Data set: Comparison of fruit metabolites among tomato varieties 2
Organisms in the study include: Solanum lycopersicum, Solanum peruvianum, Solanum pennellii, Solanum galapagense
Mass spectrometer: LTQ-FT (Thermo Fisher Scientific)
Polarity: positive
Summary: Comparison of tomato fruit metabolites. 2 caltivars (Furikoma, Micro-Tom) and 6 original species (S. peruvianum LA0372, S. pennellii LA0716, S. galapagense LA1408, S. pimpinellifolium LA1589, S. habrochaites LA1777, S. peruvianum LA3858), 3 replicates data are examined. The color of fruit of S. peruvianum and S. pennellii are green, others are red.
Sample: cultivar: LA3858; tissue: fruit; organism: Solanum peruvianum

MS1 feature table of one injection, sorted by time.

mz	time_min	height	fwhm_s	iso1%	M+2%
519.169	16.91	4.8e4	4	-	-
325.149	16.91	3.3e4	6	-	-
349.222	16.93	3.1e4	6	-	-
469.353	16.93	2.0e4	11	-	-
536.197	16.96	7.2e4	5	-	-
266.232	16.96	2.8e4	8	-	-
669.224	16.99	3.4e4	7	-	-
143.118	16.99	1.2e4	12	-	-
345.118	17.01	9.3e4	8	-	-
380.032	17.01	9.1e4	23	-	-
706.255	17.01	6.2e4	7	-	-
953.392	17.01	3.3e4	9	-	-
982.472	17.01	2.8e4	9	-	-
236.059	17.01	2.4e4	9	-	-
198.185	17.01	1.2e4	12	-	-
777.281	17.04	3.0e4	7	-	-
407.688	17.07	9.4e4	8	43	-
236.184	17.10	4.1e4	10	-	-
315.107	17.10	3.3e4	7	-	-
450.197	17.10	2.4e4	7	-	-
433.170	17.10	1.7e4	8	-	-
308.001	17.10	1.3e4	42	-	-
474.260	17.12	4.8e4	7	-	-
353.166	17.12	4.5e4	7	-	-
549.246	17.15	5.1e4	7	-	-
672.776	17.15	4.1e4	8	58	-
500.713	17.15	4.1e4	12	66	-
1103.703	17.15	6.6e3	10	-	-
142.097	17.18	4.9e4	37	-	-
536.197	17.18	3.0e4	16	-	-
551.270	17.18	3.0e4	7	-	-
294.264	17.18	2.6e4	42	-	-
195.088	17.18	1.8e4	27	-	-
818.914	17.18	1.7e4	22	-	-
224.186	17.18	1.1e4	28	-	-
239.212	17.18	1.0e4	29	-	-
690.232	17.21	3.1e4	9	-	-
249.206	17.21	2.9e4	26	-	-
469.354	17.21	2.2e4	26	-	-
378.039	17.21	2.1e4	22	-	-
325.092	17.21	1.5e4	24	-	-
982.974	17.21	1.3e4	7	-	-
377.037	17.21	5.9e3	14	-	-
343.102	17.25	6.3e4	9	-	-
249.159	17.25	5.9e4	6	-	-
810.899	17.28	1.7e4	22	-	-
373.113	17.28	1.4e4	23	-	-
1139.650	17.28	6.0e3	7	-	-
325.113	17.30	3.5e4	21	-	-
382.029	17.33	1.2e4	71	-	-
380.032	17.36	9.8e4	26	-	-
609.270	17.36	5.8e4	122	-	-
142.098	17.36	5.3e4	21	-	-
236.184	17.36	4.6e4	30	-	-
365.144	17.39	2.8e4	7	-	-
236.114	17.39	8.5e3	32	-	-
431.155	17.42	5.9e4	7	-	-
203.114	17.42	1.9e4	7	-	-
431.118	17.45	9.1e4	7	-	-
654.239	17.45	3.7e4	9	-	-
198.185	17.45	9.9e3	10	-	-
344.134	17.48	6.0e4	7	-	-
321.192	17.48	5.8e4	5	-	-
381.036	17.48	1.9e4	31	-	-
327.108	17.51	5.2e4	9	-	-
294.264	17.51	2.8e4	69	-	-
1106.675	17.51	1.3e4	16	-	-
199.030	17.51	8.6e3	12	-	-
408.180	17.53	9.4e4	7	-	-
379.039	17.53	4.7e4	35	-	-
452.198	17.53	2.1e4	7	-	-
487.185	17.56	3.9e4	7	-	-
309.998	17.56	1.5e4	62	-	-
810.381	17.56	1.2e4	31	109	-
810.936	17.56	8.6e3	41	-	-
596.255	17.59	4.3e4	7	-	-
343.103	17.59	3.7e4	7	-	-
457.156	17.59	2.7e4	19	-	-
459.114	17.59	2.5e4	7	-	-
1107.179	17.59	1.6e4	12	-	-
143.118	17.59	1.1e4	10	-	-
407.168	17.62	2.6e4	19	-	-
225.076	17.62	2.5e4	7	-	-
1106.805	17.62	2.0e4	10	88	-
291.180	17.65	1.5e4	10	-	-
1107.053	17.65	1.4e4	10	-	-
235.155	17.68	2.4e4	7	-	-
614.802	17.71	9.9e4	7	53	-
772.449	17.71	7.9e4	7	-	-
488.169	17.71	1.7e4	7	-	-
143.118	17.71	1.4e4	9	-	-
492.187	17.74	7.1e4	5	-	-
551.270	17.74	3.4e4	17	-	-
249.206	17.74	3.2e4	27	-	-
810.899	17.77	1.9e4	71	-	-
786.429	17.79	6.2e4	7	33	-
621.792	17.79	6.2e4	7	59	-
469.354	17.79	2.0e4	30	-	-
376.045	17.79	7.9e3	15	-	-
142.097	17.82	4.7e4	12	-	-
